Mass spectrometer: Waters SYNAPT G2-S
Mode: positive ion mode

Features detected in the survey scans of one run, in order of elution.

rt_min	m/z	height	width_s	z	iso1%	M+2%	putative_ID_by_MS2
0.58	129.015	1.3e4	12	-	-	-
0.66	160.097	7.0e4	20	-	-	-
0.66	118.087	5.5e4	16	-	-	-
0.66	140.068	2.3e4	20	-	-	-
0.66	136.048	1.1e4	16	-	-	-
0.66	203.052	8.5e3	20	-	-	-
0.72	144.103	4.8e6	12	1	7	-
0.72	132.077	8.1e4	12	-	-	-
0.72	114.067	7.8e4	24	1	5	10
0.72	166.084	3.8e4	12	-	-	-
0.72	182.058	3.1e4	21	1	8	-
0.72	170.092	2.8e4	21	-	-	-
0.72	141.066	2.3e4	25	-	-	-
0.72	138.055	1.2e4	12	-	-	-
0.72	130.086	6.2e3	21	-	-	-
0.78	153.066	2.1e4	20	-	-	-
0.78	142.086	1.9e4	12	-	-	-
0.78	100.076	1.7e4	16	-	-	-
0.78	190.119	1.2e4	12	-	-	-
0.78	217.154	7.4e3	17	-	-	-
0.78	114.055	7.1e3	16	-	-	-
0.78	156.077	6.3e3	16	-	-	-
0.78	173.092	6.1e3	16	-	-	-
0.78	123.055	6.1e3	16	-	-	-
0.78	154.061	5.8e3	20	-	-	-
0.78	112.051	5.7e3	21	-	-	-
0.78	252.972	4.9e3	17	-	-	-
0.78	169.061	4.6e3	16	-	-	-
0.87	152.071	1.4e6	13	-	-	-
0.87	328.102	2.9e5	13	-	-	-
0.87	366.058	2.2e5	13	-	-	-
0.87	110.060	1.9e5	13	-	-	-
0.87	134.060	8.0e3	13	-	-	-
0.92	265.085	4.5e3	17	-	-	-
1.00	215.016	4.5e4	25	-	-	-
1.00	144.066	6.8e3	21	-	-	-
1.00	236.998	5.7e3	25	-	-	-
1.06	167.056	4.2e4	16	1	12	-
1.06	146.081	2.0e4	16	-	-	-
1.06	290.134	1.6e4	17	-	-	-
1.06	235.119	1.2e4	16	-	-	-
1.06	312.116	1.1e4	13	1	10	-
1.06	119.049	9.6e3	25	-	-	-
1.06	165.055	9.3e3	25	-	-	-
1.06	215.139	8.9e3	16	-	-	-
1.06	226.118	8.8e3	16	-	-	-
1.06	123.044	8.7e3	25	-	-	-
1.06	344.059	7.7e3	37	-	-	-
1.06	147.044	6.1e3	25	-	-	-
1.06	110.035	5.7e3	25	-	-	-
1.06	297.107	5.5e3	16	-	-	-
1.14	271.074	1.6e5	20	1	11	4
1.14	182.027	7.4e4	20	1	9	5
1.14	208.042	6.9e4	20	1	11	4	C10H10NO2S+
1.14	140.017	4.4e4	20	1	8	4
1.14	293.056	3.9e4	20	1	13	5
1.14	254.048	3.1e4	20	1	14	5	C11H12NO4S+
1.14	160.108	3.0e4	15	-	-	-
1.14	225.069	2.5e4	20	1	14	-
1.14	166.032	1.5e4	20	-	-	-
1.14	136.076	1.5e4	15	-	-	-
1.14	216.032	1.4e4	12	-	-	-
1.14	262.038	1.4e4	12	-	-	-	C9H12NO6S+
1.14	231.084	1.4e4	15	-	-	-
1.14	204.134	1.2e4	15	-	-	-
1.14	309.029	6.2e3	20	-	-	-
1.20	239.100	5.0e4	16	1	10	-
1.20	367.149	4.0e4	20	1	19	3	C17H23N2O7+
1.20	217.118	9.4e3	16	-	-	-
1.20	157.097	6.6e3	12	-	-	-
1.20	112.076	6.3e3	25	-	-	-
1.20	199.108	6.1e3	20	-	-	-
1.20	274.102	6.1e3	20	-	-	-
1.20	256.092	5.4e3	16	-	-	-
1.20	194.042	5.2e3	16	-	-	-
1.20	130.050	5.2e3	40	-	-	-
1.20	171.113	4.6e3	16	-	-	-
1.26	170.093	7.1e4	15	1	8	-
1.26	100.076	1.0e4	15	-	-	-
1.26	142.098	8.4e3	12	-	-	-
1.34	174.124	1.1e5	23	1	8	-
1.34	241.155	5.2e4	32	1	13	-
1.34	136.040	3.8e4	16	-	-	-
1.34	247.129	2.7e4	16	1	14	-
1.34	330.060	1.6e4	13	-	-	-
1.34	154.050	1.1e4	16	-	-	-
1.34	326.086	1.0e4	13	-	-	-
1.34	136.062	9.0e3	16	-	-	-
1.34	268.104	8.6e3	16	-	-	-
1.34	137.060	6.3e3	16	-	-	-
1.34	230.102	6.2e3	16	-	-	-
1.34	269.110	4.7e3	16	-	-	-
1.39	153.066	3.1e5	13	1	7	-
1.39	447.106	6.7e4	16	-	-	-	C17H23N2O10S+
1.39	144.066	1.2e4	16	-	-	-
1.39	173.078	9.7e3	16	-	-	-
1.39	108.045	4.6e3	16	-	-	-
1.47	343.063	6.4e4	13	1	12	-
1.47	182.068	1.9e4	16	-	-	-
1.47	145.050	1.0e4	16	-	-	-
1.47	166.050	9.0e3	16	-	-	-
1.47	167.032	7.2e3	16	-	-	-
1.47	184.060	6.0e3	12	-	-	-
1.47	140.082	5.5e3	16	-	-	-
1.47	359.036	5.0e3	16	-	-	-
1.53	276.144	3.6e4	13	1	12	-
1.53	257.113	2.0e4	16	-	-	-
1.53	203.082	2.0e4	16	1	14	-	C11H11N2O2+
1.53	407.115	9.3e3	25	-	-	-
1.53	175.087	9.2e3	16	-	-	-
1.53	130.065	5.3e3	16	-	-	-
1.53	157.076	5.0e3	25	-	-	-
1.61	218.139	4.9e4	12	-	-	-
1.61	260.149	1.4e4	15	-	-	-
1.61	139.051	8.2e3	12	-	-	-
1.61	159.065	5.5e3	20	-	-	-
1.67	152.071	2.2e6	17	1	7	-	C8H10NO2+
1.67	328.103	6.5e5	17	-	-	-
1.67	350.084	4.2e5	12	1	13	2
1.67	110.060	2.9e5	17	1	5	-
1.67	166.086	5.6e4	20	-	-	-
1.67	366.057	4.7e4	12	-	-	-
1.67	174.053	3.5e4	17	1	8	-
1.73	167.057	2.5e5	16	1	8	-
1.73	180.088	1.0e5	12	-	-	-
1.73	182.081	6.9e4	24	1	10	-
1.73	380.094	2.1e4	16	1	17	-
1.73	239.100	2.1e4	16	1	21	-
1.73	262.165	1.8e4	12	-	-	-
1.73	312.129	1.5e4	12	-	-	-
1.73	158.081	1.3e4	16	-	-	-
1.73	227.103	1.1e4	16	-	-	-
1.73	108.045	1.1e4	20	-	-	-
1.73	367.149	7.8e3	17	-	-	-
1.73	226.118	6.1e3	16	-	-	-
1.73	165.066	5.4e3	24	-	-	-
1.73	130.087	5.1e3	16	-	-	-
1.73	358.112	5.0e3	16	-	-	-
1.81	232.028	5.0e5	12	-	-	-
1.81	120.081	1.7e5	17	1	8	-
1.81	103.055	1.8e4	21	-	-	-
1.81	137.046	1.8e4	17	-	-	-
1.81	100.076	1.6e4	21	-	-	-
1.81	169.097	1.3e4	12	-	-	-
1.81	275.991	1.3e4	12	-	-	-
1.81	221.092	1.1e4	17	-	-	-
1.81	181.096	6.9e3	16	-	-	-
1.87	129.055	4.1e4	17	-	-	-
1.87	185.103	3.5e4	13	-	-	-
1.87	184.097	2.1e4	20	-	-	-
1.87	303.095	1.2e4	12	-	-	-
1.87	399.125	8.2e3	12	-	-	-
1.87	171.065	4.8e3	17	-	-	-
1.87	213.123	4.5e3	29	-	-	-
1.95	181.072	1.3e6	12	-	-	-	C7H9N4O2+
1.95	247.129	3.7e5	17	-	-	-
1.95	201.124	1.7e5	17	-	-	-
1.95	132.045	7.8e4	17	-	-	-
1.95	255.134	7.7e4	12	-	-	-
1.95	232.154	5.0e4	17	-	-	-
1.95	229.118	2.3e4	17	-	-	-
1.95	121.029	2.1e4	12	-	-	-
1.95	195.113	1.9e4	36	-	-	-
1.95	209.129	1.7e4	25	-	-	-
1.95	130.050	1.6e4	25	-	-	-
1.95	286.140	1.5e4	13	-	-	-
1.95	229.155	1.4e4	17	-	-	-
1.95	136.040	1.4e4	29	-	-	-
1.95	269.111	9.3e3	17	-	-	-
1.95	301.139	8.0e3	21	-	-	-
1.95	192.102	7.7e3	22	-	-	-
1.95	173.056	7.5e3	25	-	-	-
1.95	242.051	7.4e3	22	-	-	-
1.95	196.096	6.8e3	24	-	-	-
1.95	183.113	5.6e3	21	-	-	-
1.95	156.077	4.6e3	17	-	-	-
2.01	290.160	7.1e5	17	-	-	-
2.01	208.043	2.9e5	17	1	9	-	C10H10NO2S+
2.01	188.071	1.2e5	17	1	11	-
2.01	271.075	1.0e5	17	-	-	-
2.01	166.032	7.1e4	21	-	-	-
2.01	225.069	6.4e4	21	-	-	-
2.01	120.045	5.9e4	29	-	-	-
2.01	146.060	5.5e4	21	-	-	-
2.01	211.058	5.1e4	17	-	-	-
2.01	151.039	4.6e4	17	-	-	-
2.01	281.113	2.9e4	17	1	13	-
2.01	140.017	2.5e4	13	1	8	-
2.01	385.146	1.7e4	25	-	-	-
2.01	118.066	1.6e4	17	-	-	-
2.01	182.027	1.6e4	17	-	-	-
2.01	235.108	1.4e4	17	-	-	-
2.01	205.097	1.2e4	21	-	-	-
2.01	143.072	5.5e3	25	-	-	-
2.01	187.108	5.1e3	13	-	-	-
2.01	253.117	5.0e3	24	-	-	-
2.09	162.055	5.9e4	16	1	10	-
2.09	317.120	5.5e4	16	-	-	-
2.09	153.055	4.2e4	16	-	-	-
2.09	288.180	4.0e4	20	-	-	-
